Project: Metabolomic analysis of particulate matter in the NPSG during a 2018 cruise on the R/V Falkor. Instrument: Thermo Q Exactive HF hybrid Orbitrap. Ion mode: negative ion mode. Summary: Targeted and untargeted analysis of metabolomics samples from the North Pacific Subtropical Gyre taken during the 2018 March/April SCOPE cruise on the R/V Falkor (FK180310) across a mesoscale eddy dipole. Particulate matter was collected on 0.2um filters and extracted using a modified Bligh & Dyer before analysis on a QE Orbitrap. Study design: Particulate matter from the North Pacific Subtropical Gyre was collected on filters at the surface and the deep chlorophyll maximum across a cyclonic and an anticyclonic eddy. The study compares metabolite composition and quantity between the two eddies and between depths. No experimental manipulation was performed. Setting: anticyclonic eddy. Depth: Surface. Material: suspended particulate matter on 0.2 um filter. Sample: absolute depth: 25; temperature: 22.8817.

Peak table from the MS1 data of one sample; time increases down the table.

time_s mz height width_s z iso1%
531 138.066 4.3e4 7 - -
531 140.046 4.2e4 16 - -
531 174.078 3.6e4 8 - -
531 165.077 3.5e4 6 - -
531 151.062 2.4e4 6 - -
532 131.035 2.6e5 6 - -
532 163.062 1.7e5 6 - -
532 172.062 9.8e4 8 - -
532 248.054 6.4e4 8 - -
532 160.051 6.3e4 10 - -
532 225.089 6.3e4 17 - -
532 149.046 6.2e4 10 - -
532 72.992 6.0e4 27 - -
532 152.046 5.8e4 8 - -
532 81.045 5.4e4 7 - -
532 156.056 4.8e4 7 - -
532 213.089 4.7e4 10 - -
532 160.062 4.5e4 15 - -
532 200.093 4.3e4 6 - -
532 184.062 4.2e4 8 - -
532 183.067 4.0e4 16 - -
532 119.024 3.9e4 22 - -
532 243.087 3.4e4 18 - -
532 133.059 3.0e4 7 - -
533 60.957 3.7e4 7 - -
533 275.150 3.1e4 9 - -
534 111.926 3.4e5 21 - -
534 80.024 6.1e4 7 - -
534 113.060 4.1e4 6 - -
534 131.274 3.0e4 7 - -
535 319.140 3.4e4 5 - -
536 263.114 1.4e5 36 - -
537 303.109 2.8e4 9 - -
537 410.985 2.5e4 8 - -
538 165.019 2.7e4 13 - -
538 189.880 2.2e4 6 - -
539 96.921 1.8e5 29 - -
540 167.020 2.5e5 21 - -
540 113.023 3.0e4 35 - -
541 109.040 1.2e5 18 - -
541 65.013 9.5e4 18 - -
541 114.019 3.5e4 8 - -
541 293.125 2.5e4 13 - -
541 289.093 2.4e4 16 - -
542 196.064 4.7e4 31 - -
542 641.665 4.2e4 6 - -
543 61.001 9.4e4 13 - -
543 89.013 4.2e4 12 - -
543 543.493 4.1e4 23 - -
543 184.062 3.5e4 8 - -
543 167.012 2.7e4 22 - -
543 229.108 2.7e4 8 - -
544 154.017 1.4e5 21 - -
544 327.120 3.9e4 20 - -
544 227.302 3.0e4 9 - -
544 130.809 2.2e4 6 - -
544 229.072 2.0e4 11 - -
545 123.901 4.2e5 20 - -
545 136.862 4.1e5 4 - -
545 125.899 1.4e5 15 - -
545 257.939 8.1e4 6 - -
545 127.896 5.0e4 27 - -
545 154.946 3.5e4 6 - -
545 213.089 2.5e4 11 - -
545 227.092 1.9e4 8 - -
545 210.078 3.1e4 11 - -
546 245.043 8.6e4 27 - -
546 183.067 2.6e4 6 - -
546 287.114 2.3e4 6 - -
547 782.008 3.7e4 17 - -
547 172.028 3.1e4 13 - -
547 277.093 1.8e4 8 - -
548 552.660 4.5e4 12 - -
548 541.496 4.4e4 13 - -
548 288.104 3.1e4 14 - -
549 382.486 5.9e4 20 - -
549 803.337 5.8e4 14 - -
549 802.006 5.0e4 17 - -
549 678.331 4.5e4 7 - -
549 544.492 4.1e4 19 - -
549 108.901 3.5e4 40 - -
549 730.669 3.3e4 13 - -
549 444.657 3.1e4 8 - -
549 643.662 3.0e4 14 - -
549 267.111 2.9e4 5 - -
550 516.992 7.0e4 23 - -
550 236.114 4.8e4 11 - -
550 787.001 4.5e4 12 - -
550 766.003 3.7e4 9 - -
550 225.089 3.2e4 13 - -
550 150.030 2.5e4 13 - -
551 286.107 6.9e4 15 - -
551 658.667 6.8e4 7 - -
551 697.996 5.2e4 8 - -
551 178.949 5.1e4 21 - -
551 834.013 5.0e4 15 - -
551 641.664 5.0e4 13 - -
551 785.667 4.1e4 6 3 129
551 589.326 3.8e4 6 - -
551 588.662 3.4e4 11 - -
551 604.998 3.3e4 16 - -
551 675.003 2.8e4 15 - -
551 639.666 2.8e4 8 - -
551 567.997 2.7e4 12 - -
551 300.984 2.4e4 12 - -
551 702.502 2.3e4 7 - -
551 160.061 2.3e4 13 - -
552 144.969 3.1e5 23 - -
552 125.945 2.3e5 21 - -
552 838.007 2.2e5 15 1 61
552 329.483 1.9e5 21 - -
552 836.009 1.7e5 15 - -
552 328.485 1.5e5 21 - -
552 106.922 1.4e5 27 - -
552 355.985 1.4e5 17 - -
552 108.919 1.4e5 22 - -
552 331.480 1.3e5 16 - -
552 623.996 1.2e5 10 - -
552 696.664 1.1e5 14 - -
552 464.987 1.1e5 19 - -
552 696.000 1.1e5 12 - -
552 381.487 8.6e4 4 - -
552 515.993 8.5e4 15 - -
552 199.970 8.4e4 28 - -
552 517.990 8.1e4 12 - -
552 461.991 7.9e4 20 - -
552 596.497 7.8e4 12 - -
552 299.986 7.4e4 26 - -
552 383.485 7.2e4 15 - -
552 411.983 7.0e4 10 - -
552 332.479 6.4e4 17 - -
552 305.977 6.3e4 18 - -
552 353.988 6.0e4 16 - -
552 835.012 5.7e4 24 3 164
552 438.484 4.9e4 11 - -
552 466.984 4.6e4 15 - -
552 551.994 4.4e4 6 - -
552 820.340 4.4e4 5 - -
552 553.991 3.8e4 9 - -
552 605.662 3.5e4 11 - -
552 176.952 3.5e4 18 - -
552 661.995 3.3e4 5 - -
552 696.330 3.2e4 6 - -
553 197.973 4.0e5 26 - -
553 123.948 2.3e5 23 - -
553 330.482 1.7e5 23 - -
553 301.983 1.6e5 21 - -
553 354.986 1.5e5 21 - -
553 838.673 1.4e5 13 3 98
553 246.982 1.3e5 18 - -
553 409.986 1.2e5 15 - -
553 836.676 1.1e5 14 - -
553 498.325 1.1e5 16 - -
553 693.336 1.0e5 6 1 41
553 490.490 9.9e4 18 - -
553 498.991 9.0e4 14 - -
553 642.330 7.7e4 8 - -
553 598.494 7.7e4 8 - -
553 677.001 7.3e4 5 - -
553 659.333 7.3e4 4 - -
553 568.996 7.2e4 6 - -
553 436.488 7.2e4 15 - -
553 127.942 7.0e4 27 - -
553 692.671 6.8e4 11 - -
553 496.994 6.5e4 8 - -
553 801.340 6.3e4 13 - -
553 660.663 6.2e4 12 - -
553 640.334 5.8e4 12 - -
553 640.998 5.5e4 18 - -
553 730.003 5.5e4 19 1 69
553 500.988 5.0e4 12 - -
553 594.499 4.9e4 6 - -
553 606.328 4.7e4 8 - -
553 110.916 4.7e4 18 - -
553 692.005 3.8e4 12 - -
553 428.319 3.7e4 19 - -
553 695.001 3.4e4 12 - -
553 405.992 3.2e4 7 - -
553 481.322 3.2e4 10 - -
553 551.328 3.2e4 15 - -
553 755.506 3.0e4 9 - -
553 550.663 3.0e4 9 - -
553 626.993 2.8e4 19 - -
553 291.109 2.5e4 4 - -
553 61.978 2.5e4 17 - -
553 307.974 2.4e4 11 - -
553 221.066 2.2e4 8 - -
553 168.836 1.7e4 5 - -
554 91.966 1.1e5 21 - -
554 408.988 4.8e4 16 - -
554 302.981 3.7e4 26 - -
554 639.000 2.9e4 11 - -
554 800.009 2.7e4 13 - -
554 333.478 2.6e4 11 - -
555 489.491 7.3e4 16 - -
555 410.985 6.6e4 17 - -
555 659.997 4.9e4 8 - -
555 642.996 4.8e4 9 - -
555 513.996 3.5e4 12 - -
555 180.946 2.6e4 14 - -
555 698.663 2.5e4 7 - -
555 459.994 2.2e4 8 - -
556 694.668 1.4e5 15 - -
556 136.880 1.3e5 64 - -
556 695.333 1.2e5 16 - -
556 783.007 7.4e4 16 1 68
556 497.660 7.1e4 13 - -
556 800.675 5.2e4 9 - -
556 514.994 4.7e4 8 - -
556 437.487 4.3e4 25 - -
556 676.335 4.2e4 13 - -
556 252.974 4.0e4 23 - -
556 427.654 4.0e4 12 - -
556 434.491 3.9e4 12 - -
556 819.008 3.4e4 18 - -
556 837.508 3.4e4 13 - -
556 118.050 3.1e4 16 - -
556 352.989 2.8e4 18 - -
556 229.072 2.5e4 7 - -
556 674.337 2.4e4 10 - -
557 356.983 1.7e5 20 - -
557 462.990 1.5e5 22 - -
557 694.002 1.4e5 13 - -
557 837.008 1.3e5 16 3 132
557 250.976 1.1e5 21 - -
557 463.988 1.0e5 13 - -
557 327.486 9.1e4 16 - -
557 460.993 8.7e4 20 - -
557 622.998 8.5e4 10 - -
557 499.657 7.1e4 11 - -
557 621.999 6.8e4 17 - -
557 624.995 6.8e4 16 - -
557 435.489 6.2e4 17 - -
557 488.493 6.2e4 16 - -
557 782.339 5.3e4 9 - -
557 491.488 5.2e4 24 - -
557 677.665 5.1e4 25 - -
557 146.966 4.9e4 20 - -
557 487.495 4.9e4 5 - -
557 150.860 4.7e4 20 - -
557 842.001 4.6e4 7 - -
557 458.996 4.2e4 5 - -
557 492.487 4.1e4 7 - -
557 569.995 4.0e4 17 - -
557 599.492 3.9e4 16 - -
557 570.993 3.8e4 27 - -
557 130.504 3.8e4 18 - -
557 542.495 3.8e4 20 - -
557 519.986 3.6e4 11 - -
557 678.995 3.2e4 12 - -
557 571.992 3.2e4 21 1 59
557 587.330 3.2e4 11 - -
557 345.130 2.1e4 6 - -
557 303.980 1.3e5 27 - -
557 785.004 8.4e4 6 - -
557 500.323 8.4e4 6 - -
557 357.982 7.8e4 14 - -
557 697.331 6.5e4 13 - -
557 595.498 6.1e4 7 - -
557 658.002 5.3e4 8 - -
557 384.483 4.6e4 27 - -
557 128.515 3.7e4 22 - -
557 553.326 3.3e4 13 - -
557 768.666 2.7e4 7 - -
557 600.492 2.5e4 6 - -
558 148.863 3.6e5 42 - -
558 115.003 5.6e4 10 - -
558 840.670 4.9e4 16 3 121
558 838.339 4.2e4 17 - -
558 675.669 4.0e4 18 - -
558 516.658 4.0e4 25 - -
558 517.324 3.9e4 16 - -
558 729.338 3.9e4 11 - -
558 82.953 3.5e4 30 - -
558 71.013 3.0e4 11 - -
558 621.002 3.0e4 15 - -
558 132.857 2.1e4 10 - -
559 834.679 7.9e4 9 - -
559 358.980 7.6e4 14 - -
559 407.989 6.3e4 20 - -
559 62.984 6.3e4 23 - -
559 625.994 3.8e4 28 - -
560 63.991 1.1e5 35 - -
560 597.495 6.3e4 28 - -
561 128.998 6.0e4 6 - -
562 111.926 4.0e5 8 - -
562 243.099 1.5e5 17 - -
562 128.814 2.8e4 8 - -
562 128.968 2.1e4 9 - -
563 130.995 5.7e4 6 - -
564 163.043 7.4e4 16 - -
564 99.969 4.6e4 13 - -
564 130.809 4.1e4 14 - -
565 215.032 1.0e5 12 - -
565 112.984 7.7e4 46 - -
566 111.926 5.2e5 8 - -
566 126.903 4.8e5 12 - -
566 158.908 8.6e4 10 - -
567 98.973 8.9e4 11 - -
567 174.077 7.2e4 7 - -
567 232.925 6.7e4 8 - -
567 154.061 4.3e4 15 - -
567 195.051 4.3e4 6 - -
567 128.516 4.2e4 7 - -
567 61.027 3.4e4 5 - -
568 60.869 8.4e4 6 - -
568 100.970 5.5e4 5 - -
568 134.035 5.2e4 10 - -
568 131.274 4.4e4 20 - -
568 99.008 3.8e4 11 - -
568 605.541 3.7e4 8 - -
568 129.268 3.7e4 25 - -
568 217.029 3.3e4 9 - -
568 155.058 2.2e5 19 - -
568 212.862 1.8e5 7 - -
568 187.883 9.8e4 7 - -
568 130.861 6.3e4 26 - -
568 93.922 2.8e4 14 - -
569 170.913 3.4e5 8 - -
569 159.905 2.2e5 12 - -
569 172.910 1.3e5 7 - -
569 252.942 1.3e5 7 - -
569 263.018 9.8e4 6 - -
569 284.768 9.2e4 4 - -
569 210.931 6.8e4 9 - -
569 184.893 6.7e4 10 - -
569 332.916 6.6e4 6 - -
569 128.864 5.6e4 23 - -
569 286.912 4.9e4 6 - -
569 626.156 3.3e4 11 - -
570 206.846 5.8e5 6 1 21
570 188.879 5.1e5 7 1 22
570 168.916 3.8e5 10 - -
570 186.882 3.6e5 7 - -
570 320.732 3.3e5 3 - -
570 204.848 3.2e5 6 - -
570 312.909 3.0e5 5 1 24
570 318.735 2.8e5 3 - -
570 214.859 2.8e5 6 1 25
570 230.803 2.5e5 3 - -
570 322.729 2.4e5 3 - -
570 282.771 1.6e5 4 - -
570 210.840 1.4e5 4 - -
570 330.919 1.3e5 6 - -
570 116.917 9.0e4 11 - -
570 311.912 7.0e4 7 - -
570 192.874 5.9e4 6 - -
570 217.930 4.1e4 5 - -
571 108.936 2.4e5 9 - -
571 208.934 1.8e5 11 - -
571 169.917 1.0e5 7 - -
571 171.914 8.5e4 6 - -
572 197.807 2.8e5 5 - -
572 195.810 2.5e5 3 - -
572 160.841 2.5e5 5 - -
572 152.947 2.1e5 18 - -
572 228.904 1.1e5 5 - -
572 226.907 1.1e5 4 - -
572 110.933 1.0e5 7 - -
572 138.859 4.2e4 5 - -
573 150.950 4.8e5 16 - -
573 169.833 4.7e5 5 - -
573 167.836 3.3e5 5 - -
573 136.862 2.9e5 10 - -
573 170.832 1.9e5 10 - -
573 171.831 1.8e5 6 - -
573 292.073 9.6e4 7 - -
573 88.003 8.6e4 37 - -
573 242.080 8.3e4 7 - -
573 153.948 5.1e4 6 - -
574 172.830 1.3e5 10 - -
574 96.953 1.1e5 17 - -
574 208.941 1.1e5 15 - -
574 74.961 1.1e5 21 - -
574 168.836 1.0e5 13 - -
574 151.950 9.9e4 7 - -
574 134.894 9.3e4 13 - -
575 166.927 9.9e4 16 - -
576 134.981 4.2e5 198 - -
576 210.938 8.6e4 8 - -
576 171.006 7.4e4 8 - -
576 88.039 6.2e4 5 - -
577 80.916 4.8e5 52 - -
577 92.024 3.2e5 5 - -
577 136.051 3.1e5 8 - -
577 163.062 3.1e5 5 - -
577 65.013 2.3e5 5 - -
577 82.029 2.2e5 5 - -
577 66.009 2.1e5 3 - -
577 122.035 2.0e5 7 - -
577 110.035 1.8e5 30 - -
577 84.008 1.4e5 26 - -
577 61.027 1.4e5 9 - -
577 124.051 1.2e5 6 - -
577 138.066 1.1e5 6 - -
577 261.098 8.3e4 12 - -
577 220.179 6.7e4 5 - -
578 91.029 5.0e5 5 - -
578 148.051 3.0e5 5 - -
578 121.051 2.8e5 4 - -
